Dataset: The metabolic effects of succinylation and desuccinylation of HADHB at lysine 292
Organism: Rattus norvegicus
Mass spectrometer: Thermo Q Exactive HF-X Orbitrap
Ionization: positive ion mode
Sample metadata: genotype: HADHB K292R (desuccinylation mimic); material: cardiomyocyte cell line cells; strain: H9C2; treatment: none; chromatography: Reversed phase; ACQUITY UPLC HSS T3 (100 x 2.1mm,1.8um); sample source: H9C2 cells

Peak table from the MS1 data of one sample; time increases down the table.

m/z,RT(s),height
251.0000,97,8.9e5
95.0688,97,8.9e5
241.2162,97,8.5e5
91.0280,97,7.4e5
164.0737,98,5.2e6
251.0469,98,7.7e5
447.3464,98,1.0e6
101.0713,98,9.5e5
123.1001,98,9.1e5
131.0543,98,8.9e5
252.1097,99,2.3e6
144.9823,99,1.2e6
207.6391,99,1.1e6
593.1573,99,9.4e5
234.0799,99,8.7e5
166.0600,100,2.5e6
258.1633,100,2.3e6
102.5359,100,1.5e6
96.0452,100,1.4e6
135.0807,100,1.1e6
181.4598,100,1.1e6
112.0761,100,1.0e6
187.1442,101,4.7e6
131.1179,101,4.2e6
204.0870,101,2.8e6
250.1283,101,2.5e6
129.0547,101,2.2e6
96.0530,101,1.6e6
380.1495,101,1.4e6
158.0128,101,1.3e6
139.9824,101,1.2e6
115.9644,101,9.7e5
138.0914,101,9.5e6
85.0892,101,9.4e6
147.1129,101,7.2e6
113.9638,101,4.5e6
165.5303,101,2.0e6
119.0901,101,1.9e6
166.6456,101,1.8e6
181.9928,101,1.7e6
